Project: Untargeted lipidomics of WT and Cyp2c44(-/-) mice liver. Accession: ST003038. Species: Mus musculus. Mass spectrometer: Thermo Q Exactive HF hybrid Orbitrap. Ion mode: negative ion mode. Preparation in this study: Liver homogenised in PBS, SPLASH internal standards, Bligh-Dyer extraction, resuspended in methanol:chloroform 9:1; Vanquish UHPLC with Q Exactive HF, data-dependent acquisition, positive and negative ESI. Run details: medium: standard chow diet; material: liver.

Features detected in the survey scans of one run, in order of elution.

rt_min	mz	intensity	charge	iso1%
6.48	373.151	5.7e5	-	-
6.48	401.182	5.2e5	-	-
6.48	683.510	4.9e5	-	-
6.48	357.156	4.7e5	-	-
6.48	655.478	4.6e5	-	-
6.48	423.348	4.5e5	-	-
6.48	695.510	4.0e5	-	-
6.48	275.114	3.9e5	-	-
6.48	649.504	3.8e5	-	-
6.48	247.082	3.6e5	-	-
6.48	635.490	3.4e5	-	-
6.48	201.077	3.3e5	-	-
6.48	213.077	3.3e5	-	-
6.48	229.072	3.3e5	-	-
6.48	713.520	3.0e5	-	-
6.48	343.250	2.9e5	-	-
6.48	721.526	2.6e5	-	-
6.48	269.176	2.5e5	-	-
6.48	203.056	2.4e5	-	-
6.48	626.473	2.4e5	-	-
6.48	243.160	2.2e5	-	-
6.48	922.533	2.2e5	-	-
6.48	693.494	2.0e5	-	-
6.49	576.331	1.1e6	-	-
6.49	551.432	1.1e6	1	45
6.49	483.406	1.1e6	1	31
6.49	624.388	1.1e6	1	46
6.49	535.437	1.0e6	1	35
6.49	265.148	1.0e6	-	-
6.49	475.292	1.0e6	-	-
6.49	327.291	9.9e5	-	-
6.49	283.192	9.6e5	-	-
6.49	614.346	9.1e5	-	-
6.49	413.292	9.0e5	-	-
6.49	527.323	9.0e5	1	28
6.49	503.323	9.0e5	-	-
6.49	565.447	8.9e5	1	40
6.49	328.237	8.8e5	-	-
6.49	539.432	8.8e5	1	37
6.49	808.478	8.3e5	1	57
6.49	375.167	8.1e5	-	-
6.49	329.161	8.0e5	-	-
6.49	513.417	8.0e5	1	30
6.49	331.141	7.9e5	-	-
6.49	289.130	7.9e5	-	-
6.49	499.328	7.7e5	-	-
6.49	287.114	7.5e5	-	-
6.49	497.422	7.2e5	-	-
6.49	412.352	7.1e5	-	-
6.49	315.146	7.1e5	-	-
6.49	403.198	7.0e5	-	-
6.49	311.170	6.8e5	-	-
6.49	419.193	6.6e5	-	-
6.49	623.489	6.6e5	1	44
6.49	359.172	6.3e5	-	-
6.49	257.103	6.0e5	-	-
6.49	383.281	6.0e5	-	-
6.49	639.484	5.7e5	1	42
6.49	301.130	5.7e5	-	-
6.49	579.463	5.6e5	-	-
6.49	674.404	5.6e5	-	-
6.49	521.421	5.6e5	-	-
6.49	259.119	5.5e5	-	-
6.49	679.515	5.4e5	1	46
6.49	441.359	5.4e5	-	-
6.49	457.318	5.3e5	-	-
6.49	527.432	5.3e5	-	-
6.49	389.183	5.2e5	-	-
6.49	453.359	5.1e5	-	-
6.49	447.298	5.1e5	-	-
6.49	387.203	5.1e5	-	-
6.49	271.119	5.1e5	-	-
6.49	467.302	5.0e5	-	-
6.49	373.188	4.8e5	-	-
6.49	425.328	4.8e5	-	-
6.49	409.331	4.8e5	-	-
6.49	477.235	4.7e5	-	-
6.49	285.098	4.6e5	-	-
6.49	303.109	4.6e5	-	-
6.49	299.114	4.6e5	-	-
6.49	461.240	4.5e5	-	-
6.49	339.291	4.5e5	-	-
6.49	637.468	4.5e5	-	-
6.49	387.167	4.5e5	-	-
6.49	343.140	4.5e5	-	-
6.49	433.208	4.4e5	-	-
6.49	884.492	4.4e5	-	-
6.49	329.125	4.4e5	-	-
6.49	473.282	4.3e5	-	-
6.49	470.394	4.3e5	-	-
6.49	417.214	4.2e5	-	-
6.49	333.120	4.2e5	-	-
6.49	681.495	4.2e5	-	-
6.49	241.108	4.1e5	-	-
6.49	431.193	4.1e5	-	-
6.49	317.161	4.1e5	-	-
6.49	653.499	4.1e5	-	-
6.49	431.229	4.0e5	-	-
6.49	243.087	4.0e5	-	-
6.49	459.224	4.0e5	-	-
